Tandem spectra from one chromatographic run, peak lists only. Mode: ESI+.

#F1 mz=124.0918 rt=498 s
83.0662=29; 105.0466=11; 106.9409=14; 108.0544=14; 115.9672=9
116.9765=53; 124.0902=1000

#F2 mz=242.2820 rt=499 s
85.1041=533; 109.1032=533; 113.1390=733; 116.9713=1000; 184.8875=633
199.9847=567; 210.8808=633

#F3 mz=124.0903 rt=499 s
115.9696=46; 124.0907=1000

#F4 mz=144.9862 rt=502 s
103.9587=58; 121.9698=1000; 122.9716=40; 126.0649=51; 131.9652=119

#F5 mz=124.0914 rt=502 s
83.0626=25; 116.9719=10; 124.0907=1000

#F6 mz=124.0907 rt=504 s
83.0654=22; 93.0772=10; 101.9508=9; 109.0315=11; 115.9663=28
121.1343=15; 124.0902=1000

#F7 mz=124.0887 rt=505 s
82.0572=12; 102.9613=12; 107.0656=13; 112.9526=11; 116.9748=32
124.0910=1000

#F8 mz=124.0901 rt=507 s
84.0609=22; 115.9753=34; 124.0902=1000

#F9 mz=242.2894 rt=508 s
85.1062=796; 91.9836=367; 97.1107=755; 114.9883=367; 132.0294=388
184.8896=1000; 207.1310=449; 209.1906=531

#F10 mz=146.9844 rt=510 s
123.9672=1000; 125.8949=46; 133.9660=107; 146.9864=121

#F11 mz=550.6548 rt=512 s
81.0357=536; 90.9826=589; 127.0026=482; 150.9326=411; 184.8933=643
190.9048=446; 195.1871=536; 234.0259=429; 281.9172=411; 282.8240=500
284.8185=607; 298.3477=1000; 299.3084=411; 313.2908=607; 340.8007=411
380.9171=464; 384.7544=464; 529.0294=696; 530.1248=518; 537.9127=464
547.4766=464; 548.2842=464

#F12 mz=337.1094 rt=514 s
89.0675=53; 103.0794=85; 179.1135=50; 185.0151=53; 200.9536=53
214.0697=101; 252.8782=91; 294.1562=69; 337.1060=1000

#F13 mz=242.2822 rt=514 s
90.9825=486; 114.9678=571; 115.9852=743; 189.1149=514; 195.1788=1000
197.9887=686; 203.0020=571; 211.8857=743; 226.1242=714; 228.8700=543

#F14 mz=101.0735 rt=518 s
90.0041=71; 101.0749=1000

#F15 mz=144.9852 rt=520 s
104.0471=21; 117.9434=27; 117.9841=50; 121.9700=1000; 122.9701=26
131.9626=120; 144.9850=356

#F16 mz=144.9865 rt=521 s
121.9693=1000; 123.9672=77; 131.9657=107; 144.9858=375

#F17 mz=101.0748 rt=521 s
89.0095=75; 98.0100=332; 101.0757=1000

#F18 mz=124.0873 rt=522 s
83.0639=12; 84.0479=14; 107.0633=10; 124.0905=1000

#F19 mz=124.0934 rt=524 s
83.0656=13; 84.0503=32; 116.9690=16; 124.0905=1000

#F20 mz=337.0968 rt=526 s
83.0259=727; 97.1056=727; 169.0364=1000; 203.9495=788; 316.1060=576
321.3249=606

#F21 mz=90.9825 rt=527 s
79.1227=970; 80.0003=1000; 89.0048=909; 90.9804=788

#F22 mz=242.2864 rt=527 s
90.9774=50; 184.8497=53; 184.8856=108; 221.1601=89; 242.2869=1000

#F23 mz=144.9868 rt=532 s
103.9570=20; 116.9780=31; 118.9738=31; 121.9698=1000; 123.9683=61
131.9657=116; 144.9842=377

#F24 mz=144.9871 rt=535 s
121.9692=1000; 123.9646=53; 131.9642=165; 144.9882=278

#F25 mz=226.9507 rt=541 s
90.9823=1000; 117.9765=45; 127.9761=43; 143.9650=67; 149.1006=45
158.9650=273; 159.0248=43; 161.9713=100; 163.9595=67

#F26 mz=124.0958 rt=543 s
83.0661=667; 109.0922=757; 115.9629=636; 121.1613=1000

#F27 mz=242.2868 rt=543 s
85.1062=63; 144.0897=54; 160.9204=97; 184.8864=112; 242.2864=1000

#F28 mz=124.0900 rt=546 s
82.9439=14; 83.0663=35; 84.0513=19; 84.0641=20; 116.9766=11
124.0907=1000

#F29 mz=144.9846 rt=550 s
121.9694=1000; 122.9676=41; 131.9637=118; 144.9855=306

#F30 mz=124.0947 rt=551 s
82.0661=9; 83.0650=14; 84.0620=28; 107.0629=8; 115.9648=8
124.0909=1000

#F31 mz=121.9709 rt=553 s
80.9544=60; 93.0607=72; 98.9478=116; 121.9706=1000

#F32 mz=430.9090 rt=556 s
90.9820=240; 158.9686=341; 165.0943=159; 167.0815=65; 178.2104=78
184.8902=169; 190.9026=65; 192.9755=81; 226.9540=1000; 229.2711=62
243.0923=84; 250.8856=78; 266.2799=68; 282.8232=84; 295.1297=75
314.8339=91; 318.8558=65; 320.8655=91; 362.9010=65; 429.0087=75
429.2846=107; 429.3691=104

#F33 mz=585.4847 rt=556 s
80.9540=82; 82.9521=136; 90.9818=110; 158.9656=151; 184.8902=161
216.9207=104; 220.9218=88; 248.9703=79; 264.2698=104; 266.8217=85
284.8126=136; 300.2664=79; 307.0095=101; 352.7981=114; 352.8966=126
420.7834=85; 438.1976=107; 582.3650=237; 582.3970=123; 582.8249=129
583.9058=98; 585.4815=1000

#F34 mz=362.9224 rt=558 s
90.9809=708; 135.1205=51; 158.9669=666; 159.9691=54; 184.8914=96
210.9133=60; 226.9516=1000; 279.1274=63; 360.3674=72; 361.1486=63
361.2223=51; 361.2686=51

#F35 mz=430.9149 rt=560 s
85.1043=82; 90.9816=500; 126.0314=79; 132.9870=89; 152.0156=73
158.9654=490; 170.0363=120; 184.1148=73; 184.8911=111; 226.9540=1000
227.9589=92; 242.0702=95; 292.9129=82; 293.0222=70; 365.9362=70
368.7859=114; 386.0144=82; 386.0876=82; 412.3300=111; 429.2761=146
429.3209=209; 429.3758=212

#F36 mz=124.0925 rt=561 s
83.0658=13; 108.0850=8; 124.0903=1000

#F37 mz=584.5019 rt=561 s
80.9518=507; 120.0858=181; 200.9503=194; 204.8991=153; 217.1081=188
218.9244=174; 226.9568=250; 248.2500=208; 248.8601=153; 265.1943=160
269.1870=181; 283.2648=361; 284.2664=271; 344.7689=174; 346.7613=160
347.7934=160; 380.9258=188; 468.8327=188; 481.4673=236; 582.3690=583
582.8793=535; 584.5099=1000

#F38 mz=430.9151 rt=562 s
82.9517=63; 90.9802=315; 91.9768=51; 97.1039=51; 155.0170=71
158.9689=317; 165.0017=61; 165.0931=47; 184.8647=49; 184.8952=51
190.9021=51; 203.0659=77; 226.9034=49; 226.9541=1000; 227.9556=51
236.9797=59; 298.3537=65; 317.2475=65; 362.9286=63; 364.0106=53
429.2593=142; 429.3568=130

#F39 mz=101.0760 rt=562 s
84.0231=75; 101.0744=1000

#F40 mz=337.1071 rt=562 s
80.9537=45; 132.9814=31; 158.9663=33; 184.8904=124; 200.9516=41
226.9480=45; 249.1299=45; 249.9119=29; 262.0892=34; 262.1691=28
270.9783=76; 289.1129=48; 293.1659=38; 335.2137=41; 337.1061=1000

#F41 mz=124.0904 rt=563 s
82.0676=11; 83.0667=14; 119.9622=13; 124.0909=1000

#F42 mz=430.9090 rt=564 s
90.9817=466; 91.9867=76; 96.0933=79; 134.1078=69; 150.9779=65
158.9654=445; 165.0963=166; 184.8937=166; 193.0650=72; 226.9518=1000
227.9664=135; 242.8508=76; 260.9311=69; 294.9387=114; 362.9230=83
413.2050=83; 428.3125=79; 428.3464=72; 429.1299=79; 429.2391=69
429.2836=100; 429.3159=238

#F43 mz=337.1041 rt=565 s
102.0692=33; 111.1177=35; 124.0933=53; 169.0378=140; 184.8917=45
198.0286=39; 198.1203=57; 224.1270=47; 256.2594=74; 267.0748=33
269.0049=58; 279.0636=31; 335.2152=53; 337.1047=1000

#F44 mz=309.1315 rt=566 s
165.1645=56; 195.0773=99; 223.1513=105; 250.2646=121; 252.2067=102
262.8634=65; 263.9576=99; 268.2993=81; 307.1412=127; 309.1323=1000

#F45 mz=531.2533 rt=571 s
90.9810=151; 127.0761=61; 135.0070=64; 158.9672=134; 191.8827=47
192.9015=59; 194.0839=59; 195.0571=68; 216.8682=57; 226.9522=1000
234.1740=71; 298.9940=50; 321.2385=78; 326.9889=47; 329.0292=61
395.1760=61; 396.9888=52; 424.8109=47; 446.9814=47; 452.9616=54
464.9722=76; 528.1772=47

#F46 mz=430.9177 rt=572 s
90.9816=163; 97.0658=35; 158.9658=173; 166.0954=35; 174.9578=33
205.1186=38; 226.9513=1000; 227.9654=35; 247.1297=33; 270.9556=33
294.9258=62; 294.9470=51; 300.2082=43; 311.2235=46; 320.8619=38
336.3392=73; 345.1982=51; 352.8063=46; 362.0138=33; 429.2930=62
429.3230=52; 429.3771=103

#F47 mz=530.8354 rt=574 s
90.9820=406; 101.0753=35; 108.9910=37; 120.9945=67; 158.9651=291
176.9786=65; 191.9022=63; 226.9521=1000; 228.9671=42; 237.0009=33
258.9182=38; 266.9056=38; 268.9556=38; 299.0103=35; 330.9918=62
352.7964=62; 362.9243=65; 365.2077=33; 394.3383=33; 394.9357=47
463.1231=38; 515.1313=35

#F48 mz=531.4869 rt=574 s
87.9759=24; 90.9792=134; 158.9642=218; 204.9036=34; 226.9532=622
266.9923=31; 294.9370=61; 306.1187=25; 306.2819=28; 326.0251=26
329.9738=25; 332.0130=24; 332.0585=29; 355.1435=27; 361.0890=29
362.9229=37; 435.9727=25; 507.8459=27; 528.4167=25; 529.3082=36
529.3563=46; 531.4864=1000

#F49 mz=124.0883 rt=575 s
82.0702=9; 83.0651=15; 124.0905=1000

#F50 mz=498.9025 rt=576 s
80.9539=74; 90.9822=442; 128.9557=62; 158.9672=547; 159.9728=57
184.8887=167; 203.1678=57; 226.9255=94; 226.9519=1000; 238.9057=65
252.8755=71; 289.9843=68; 294.9365=88; 331.1171=74; 362.9258=303
363.9175=71; 441.2125=68; 458.9417=59; 480.9536=65; 496.3456=71
496.9953=74; 497.2237=65

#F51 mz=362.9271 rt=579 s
80.9540=29; 90.9816=854; 158.9672=492; 178.9858=25; 184.8903=32
197.9707=40; 200.9839=37; 226.9532=1000; 282.9613=31; 296.9853=26
306.1181=31; 316.9747=32; 361.1549=89

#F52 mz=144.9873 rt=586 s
121.9701=1000; 122.9688=53; 123.9687=60; 131.9653=135; 144.9852=267

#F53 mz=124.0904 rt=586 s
81.0837=17; 83.0664=26; 95.0323=18; 121.9656=13; 124.0904=1000

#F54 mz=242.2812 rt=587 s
107.9703=1000; 159.1067=382; 176.0437=276; 197.9922=355

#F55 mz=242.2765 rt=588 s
85.1066=513; 107.9701=1000; 172.9807=342; 175.9620=263; 179.9482=224

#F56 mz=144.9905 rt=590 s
121.9699=1000; 122.9689=31; 123.9675=83; 131.9649=115

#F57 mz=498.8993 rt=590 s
90.9815=270; 101.0757=70; 102.0773=38; 104.0081=41; 104.1115=36
158.9671=323; 170.9637=46; 184.8896=57; 226.9532=1000; 227.0250=38
227.9663=45; 247.0581=62; 252.8705=68; 269.3145=55; 294.9474=139
298.9796=38; 299.1648=38; 319.2165=39; 362.9270=157; 432.8864=38
496.5766=43; 497.0351=39

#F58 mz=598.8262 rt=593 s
90.9809=138; 115.9672=39; 141.0051=41; 158.9675=336; 159.9767=50
184.8921=57; 194.9181=39; 226.9540=1000; 229.0748=63; 261.0360=38
294.9422=88; 330.9269=44; 336.9195=74; 343.9288=39; 348.9734=41
362.8878=42; 362.9237=278; 394.8988=36; 404.9301=36; 430.9135=113
504.9384=41; 595.3873=57

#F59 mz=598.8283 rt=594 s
81.0737=83; 90.9814=512; 158.9685=681; 200.9573=141; 226.8445=64
226.9539=1000; 227.9489=64; 274.9245=71; 280.9439=104; 282.2810=64
294.9412=264; 296.9407=68; 326.9064=83; 341.2179=83; 362.8209=68
362.9236=534; 413.2415=92; 430.9183=101; 504.9433=89; 596.3792=132
597.0895=98; 597.1231=132

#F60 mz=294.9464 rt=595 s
90.9818=1000; 91.9815=27; 105.0079=25; 123.0837=27; 151.0022=22
156.9852=27; 158.9333=52; 158.9673=798; 168.0421=43; 176.9816=65
179.0679=34; 224.1263=36; 226.9216=49; 226.9541=711; 227.9354=28
227.9541=53; 254.9843=30; 255.1250=23; 270.8936=32; 293.1359=45
293.1745=34; 293.2097=25

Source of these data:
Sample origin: Homo sapiens
Instrument: impact
Study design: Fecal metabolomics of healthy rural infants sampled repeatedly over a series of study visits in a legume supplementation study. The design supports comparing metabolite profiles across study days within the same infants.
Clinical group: healthy
Time: day 0
Material: feces
Method: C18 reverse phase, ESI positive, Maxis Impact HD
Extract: ethanol-water (9:1)
Dataset: Malawi Legume Study
MassIVE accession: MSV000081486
